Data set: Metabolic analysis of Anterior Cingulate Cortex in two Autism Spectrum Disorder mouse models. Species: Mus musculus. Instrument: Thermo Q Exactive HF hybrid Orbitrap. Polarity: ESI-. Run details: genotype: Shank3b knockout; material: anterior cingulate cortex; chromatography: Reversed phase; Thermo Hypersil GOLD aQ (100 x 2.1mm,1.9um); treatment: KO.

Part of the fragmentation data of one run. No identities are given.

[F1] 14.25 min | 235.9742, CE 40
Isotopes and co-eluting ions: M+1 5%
m/z 59.0141, Int. 100.0
m/z 191.9847, Int. 7.0
m/z 208.9514, Int. 2.7
m/z 235.9742, Int. 4.1

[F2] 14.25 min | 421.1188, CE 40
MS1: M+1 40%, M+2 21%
m/z 99.9259, Int. 7.7
m/z 115.9213, Int. 3.1
m/z 177.9032, Int. 6.4
m/z 178.9097, Int. 2.5
m/z 233.9121, Int. 11.9
m/z 234.9194, Int. 11.1
m/z 235.8904, Int. 3.8
m/z 236.8618, Int. 11.9
m/z 236.8986, Int. 6.6
m/z 237.8705, Int. 20.2
m/z 237.9063, Int. 2.9
m/z 238.8783, Int. 2.5
m/z 246.9199, Int. 4.0
m/z 251.9230, Int. 25.7
m/z 253.8654, Int. 3.0
m/z 261.9439, Int. 9.2
m/z 275.9591, Int. 3.1
m/z 302.2946, Int. 2.4
m/z 329.3405, Int. 1.8
m/z 403.1080, Int. 4.1
m/z 406.0944, Int. 6.8
m/z 421.1187, Int. 100.0

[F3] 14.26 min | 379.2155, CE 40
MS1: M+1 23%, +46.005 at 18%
m/z 120.9774, Int. 7.2
m/z 133.0090, Int. 5.2
m/z 133.9968, Int. 5.6
m/z 134.9932, Int. 100.0
m/z 138.9884, Int. 4.9
m/z 153.0037, Int. 27.4
m/z 208.7637, Int. 4.3
m/z 216.9622, Int. 3.1
m/z 302.2892, Int. 9.3
m/z 325.1861, Int. 8.0
m/z 347.1867, Int. 4.1
m/z 365.2014, Int. 30.0

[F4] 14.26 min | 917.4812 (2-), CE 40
m/z 126.0567, Int. 4.3
m/z 139.9121, Int. 3.1
m/z 150.5892, Int. 4.2
m/z 152.9965, Int. 5.1
m/z 168.0673, Int. 4.2
m/z 230.0973, Int. 3.2
m/z 290.0888, Int. 27.9
m/z 302.2899, Int. 7.4
m/z 332.5551, Int. 3.7
m/z 612.2202, Int. 3.3
m/z 758.0207, Int. 3.3
m/z 835.2569, Int. 3.4
m/z 917.4821, Int. 100.0
m/z 1544.8722, Int. 14.0
m/z 1545.8625, Int. 12.8

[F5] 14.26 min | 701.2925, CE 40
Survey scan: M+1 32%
m/z 78.9593, Int. 26.4
m/z 152.9967, Int. 38.1
m/z 619.2899, Int. 100.0
m/z 624.4032, Int. 27.4
m/z 625.0339, Int. 26.4

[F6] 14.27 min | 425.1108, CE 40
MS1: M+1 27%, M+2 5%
m/z 99.9262, Int. 93.9
m/z 115.9211, Int. 8.1
m/z 116.9288, Int. 2.6
m/z 183.0126, Int. 6.0
m/z 197.0287, Int. 2.8
m/z 218.9760, Int. 10.9
m/z 325.1846, Int. 4.0
m/z 361.1488, Int. 31.8
m/z 425.1106, Int. 100.0

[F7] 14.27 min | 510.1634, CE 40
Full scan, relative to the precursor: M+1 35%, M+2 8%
m/z 79.9576, Int. 15.1
m/z 99.9262, Int. 15.3
m/z 100.9338, Int. 7.6
m/z 115.9211, Int. 93.4
m/z 116.9087, Int. 2.2
m/z 116.9290, Int. 100.0
m/z 125.9294, Int. 2.8
m/z 149.9878, Int. 7.5
m/z 164.8962, Int. 20.5
m/z 178.0185, Int. 3.2
m/z 342.0129, Int. 2.3
m/z 355.0194, Int. 2.9
m/z 408.2220, Int. 10.0
m/z 492.1534, Int. 24.5
m/z 506.1316, Int. 19.1
m/z 510.1640, Int. 33.3

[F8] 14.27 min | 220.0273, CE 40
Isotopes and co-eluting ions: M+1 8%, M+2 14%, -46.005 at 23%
m/z 51.9845, Int. 2.7
m/z 56.0446, Int. 2.2
m/z 88.0061, Int. 4.5
m/z 89.0025, Int. 10.2
m/z 117.9290, Int. 2.3
m/z 143.9259, Int. 5.6
m/z 175.9526, Int. 2.4
m/z 202.0184, Int. 3.5
m/z 202.8523, Int. 3.4
m/z 220.0273, Int. 100.0

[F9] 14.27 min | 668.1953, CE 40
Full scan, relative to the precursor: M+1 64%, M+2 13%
m/z 78.9594, Int. 96.1
m/z 97.9380, Int. 8.6
m/z 152.9965, Int. 57.3
m/z 178.8844, Int. 11.9
m/z 179.8924, Int. 25.9
m/z 180.9011, Int. 15.6
m/z 196.8957, Int. 100.0
m/z 235.9193, Int. 13.0
m/z 270.9365, Int. 9.2
m/z 277.9525, Int. 12.5
m/z 302.2757, Int. 23.5
m/z 302.3157, Int. 19.7
m/z 481.2346, Int. 10.5
m/z 588.1821, Int. 19.8
m/z 606.1893, Int. 12.9

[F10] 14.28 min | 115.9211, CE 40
m/z 99.9261, Int. 40.5
m/z 100.9266, Int. 1.2
m/z 115.9210, Int. 100.0

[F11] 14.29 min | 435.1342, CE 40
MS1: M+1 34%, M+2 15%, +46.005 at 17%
m/z 68.8808, Int. 9.3
m/z 99.9259, Int. 9.7
m/z 233.9118, Int. 17.9
m/z 236.8630, Int. 11.6
m/z 237.8698, Int. 23.4
m/z 241.2713, Int. 11.2
m/z 265.9400, Int. 25.2
m/z 275.9594, Int. 10.6
m/z 302.2992, Int. 21.7
m/z 405.1216, Int. 14.9
m/z 420.1067, Int. 10.6
m/z 435.1332, Int. 100.0

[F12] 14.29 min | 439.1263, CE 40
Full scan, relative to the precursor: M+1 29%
m/z 51.0637, Int. 6.0
m/z 64.0851, Int. 5.7
m/z 99.9263, Int. 61.3
m/z 131.8807, Int. 5.5
m/z 183.0125, Int. 12.3
m/z 223.9938, Int. 5.7
m/z 232.9917, Int. 7.2
m/z 302.2988, Int. 25.4
m/z 353.1787, Int. 11.7
m/z 375.1656, Int. 27.0
m/z 439.1263, Int. 100.0

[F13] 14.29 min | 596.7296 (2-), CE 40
m/z 96.9703, Int. 30.8
m/z 116.9289, Int. 22.9
m/z 129.9127, Int. 20.1
m/z 148.6331, Int. 18.0
m/z 152.9969, Int. 100.0
m/z 202.3435, Int. 20.4
m/z 233.6501, Int. 20.3
m/z 280.2401, Int. 25.2
m/z 302.2713, Int. 30.4
m/z 302.3071, Int. 51.0
m/z 357.9678, Int. 19.6
m/z 369.9613, Int. 19.7
m/z 397.2614, Int. 21.0
m/z 420.5858, Int. 22.8
m/z 468.6533, Int. 23.2
m/z 481.2331, Int. 24.1
m/z 620.9424, Int. 21.1

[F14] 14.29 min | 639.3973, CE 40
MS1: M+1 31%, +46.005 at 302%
m/z 63.9436, Int. 7.2
m/z 119.9934, Int. 9.1
m/z 272.8332, Int. 8.4
m/z 284.3220, Int. 8.9
m/z 302.2702, Int. 21.5
m/z 302.3128, Int. 18.6
m/z 363.1485, Int. 28.2
m/z 395.1765, Int. 100.0
m/z 639.3967, Int. 22.2

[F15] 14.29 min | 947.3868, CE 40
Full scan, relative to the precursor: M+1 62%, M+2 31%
m/z 78.9596, Int. 78.8
m/z 147.0598, Int. 25.1
m/z 209.1611, Int. 23.6
m/z 356.9887, Int. 22.1
m/z 406.0760, Int. 25.1
m/z 545.9425, Int. 24.4
m/z 615.1699, Int. 25.9
m/z 625.1894, Int. 100.0

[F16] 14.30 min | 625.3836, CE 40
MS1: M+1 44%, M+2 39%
m/z 66.0260, Int. 2.1
m/z 78.9594, Int. 28.3
m/z 79.9304, Int. 2.3
m/z 119.8437, Int. 2.1
m/z 152.9964, Int. 7.8
m/z 155.9039, Int. 2.6
m/z 185.8889, Int. 2.2
m/z 210.9570, Int. 6.2
m/z 302.2885, Int. 3.5
m/z 314.9556, Int. 3.7
m/z 363.1498, Int. 30.2
m/z 365.1286, Int. 6.8
m/z 381.1602, Int. 100.0
m/z 456.7285, Int. 2.4
m/z 526.0436, Int. 2.2
m/z 538.1560, Int. 4.1
m/z 557.1771, Int. 2.2
m/z 625.3793, Int. 20.3

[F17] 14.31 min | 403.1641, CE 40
m/z 59.0139, Int. 61.1
m/z 59.0596, Int. 10.5
m/z 76.9700, Int. 30.1
m/z 115.9212, Int. 14.2
m/z 156.9441, Int. 15.0
m/z 204.0304, Int. 12.7
m/z 227.2027, Int. 93.0
m/z 257.8420, Int. 12.8
m/z 302.2855, Int. 31.0
m/z 303.1829, Int. 30.9
m/z 321.1931, Int. 100.0
m/z 403.1635, Int. 54.6

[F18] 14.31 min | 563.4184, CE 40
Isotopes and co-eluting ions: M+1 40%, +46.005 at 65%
m/z 50.0349, Int. 40.1
m/z 142.9251, Int. 100.0
m/z 150.0618, Int. 31.5
m/z 227.2021, Int. 81.9
m/z 302.3033, Int. 73.1
m/z 326.0349, Int. 33.8
m/z 375.0145, Int. 39.0
m/z 466.3000, Int. 38.0

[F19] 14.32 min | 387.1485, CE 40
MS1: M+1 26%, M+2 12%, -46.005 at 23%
m/z 80.9658, Int. 3.5
m/z 99.9262, Int. 10.1
m/z 115.9209, Int. 5.8
m/z 116.9289, Int. 100.0
m/z 123.9570, Int. 3.8
m/z 142.9255, Int. 7.5
m/z 173.9451, Int. 6.1
m/z 174.9527, Int. 4.7
m/z 176.8951, Int. 4.8
m/z 302.2787, Int. 5.2
m/z 343.1410, Int. 33.7
m/z 344.1410, Int. 4.9
m/z 387.1496, Int. 46.4

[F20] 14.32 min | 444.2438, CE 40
m/z 101.1392, Int. 8.7
m/z 116.9291, Int. 14.0
m/z 126.0636, Int. 8.8
m/z 136.9279, Int. 8.9
m/z 302.2756, Int. 19.8
m/z 302.3120, Int. 11.2
m/z 444.2444, Int. 100.0

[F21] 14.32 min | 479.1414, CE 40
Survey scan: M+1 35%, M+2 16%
m/z 84.0913, Int. 18.7
m/z 115.9209, Int. 30.9
m/z 116.9289, Int. 73.2
m/z 124.9143, Int. 23.7
m/z 135.9460, Int. 18.2
m/z 146.8915, Int. 19.8
m/z 152.9401, Int. 21.9
m/z 175.1362, Int. 20.6
m/z 253.2180, Int. 24.2
m/z 254.2203, Int. 33.6
m/z 421.1190, Int. 26.5
m/z 435.1362, Int. 30.2
m/z 479.1394, Int. 100.0

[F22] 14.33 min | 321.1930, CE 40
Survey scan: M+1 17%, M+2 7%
m/z 74.9910, Int. 3.4
m/z 76.9703, Int. 44.3
m/z 93.0018, Int. 1.8
m/z 94.9810, Int. 7.7
m/z 134.9944, Int. 4.5
m/z 136.9736, Int. 2.3
m/z 149.0102, Int. 2.1
m/z 150.9893, Int. 8.7
m/z 152.9686, Int. 3.6
m/z 161.0102, Int. 1.0
m/z 287.1513, Int. 6.6
m/z 303.1823, Int. 42.4
m/z 304.1840, Int. 1.8
m/z 305.1617, Int. 7.4
m/z 321.1928, Int. 100.0

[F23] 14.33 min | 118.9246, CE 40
m/z 99.9260, Int. 1.7
m/z 101.9244, Int. 3.1
m/z 102.9303, Int. 0.7
m/z 118.9247, Int. 100.0

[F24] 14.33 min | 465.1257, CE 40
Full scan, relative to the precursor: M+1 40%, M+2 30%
m/z 59.0140, Int. 8.6
m/z 64.9124, Int. 6.4
m/z 99.9264, Int. 8.5
m/z 113.0518, Int. 7.6
m/z 116.9289, Int. 67.7
m/z 121.0892, Int. 6.6
m/z 142.9257, Int. 15.3
m/z 233.9119, Int. 7.1
m/z 234.9199, Int. 9.1
m/z 237.8699, Int. 11.9
m/z 244.9358, Int. 7.3
m/z 251.9222, Int. 20.0
m/z 261.9432, Int. 8.2
m/z 406.0949, Int. 8.1
m/z 421.1184, Int. 46.8
m/z 445.4608, Int. 6.8
m/z 447.2361, Int. 9.1
m/z 465.1264, Int. 100.0

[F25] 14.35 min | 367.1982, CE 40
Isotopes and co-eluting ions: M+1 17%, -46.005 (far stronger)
m/z 94.9815, Int. 29.3
m/z 102.8946, Int. 24.4
m/z 107.0521, Int. 31.3
m/z 200.8983, Int. 27.6
m/z 302.2847, Int. 100.0

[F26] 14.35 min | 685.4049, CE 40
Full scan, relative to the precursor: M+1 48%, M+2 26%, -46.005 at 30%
m/z 73.0701, Int. 9.6
m/z 78.9594, Int. 96.1
m/z 139.9084, Int. 10.7
m/z 155.9030, Int. 11.8
m/z 302.3022, Int. 9.7
m/z 363.1494, Int. 29.5
m/z 381.1607, Int. 100.0
m/z 441.1280, Int. 11.9
m/z 457.8582, Int. 10.1
m/z 495.0857, Int. 9.6
m/z 625.1894, Int. 48.8
m/z 625.3804, Int. 47.2
m/z 673.9753, Int. 10.0

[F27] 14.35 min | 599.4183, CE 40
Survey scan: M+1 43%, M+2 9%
m/z 53.6737, Int. 13.7
m/z 62.7000, Int. 12.6
m/z 129.8965, Int. 12.9
m/z 277.2187, Int. 100.0
m/z 315.1880, Int. 13.6

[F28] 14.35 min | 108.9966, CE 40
m/z 60.9753, Int. 6.3
m/z 73.9011, Int. 3.6
m/z 76.9703, Int. 100.0
m/z 90.9860, Int. 4.7
m/z 94.9810, Int. 19.2
m/z 108.9966, Int. 29.1

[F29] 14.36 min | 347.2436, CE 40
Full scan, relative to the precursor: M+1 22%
m/z 59.0141, Int. 100.0
m/z 100.8525, Int. 39.5
m/z 173.9229, Int. 42.7
m/z 184.8857, Int. 43.7

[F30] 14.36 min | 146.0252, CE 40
m/z 93.2969, Int. 7.8
m/z 146.0251, Int. 100.0
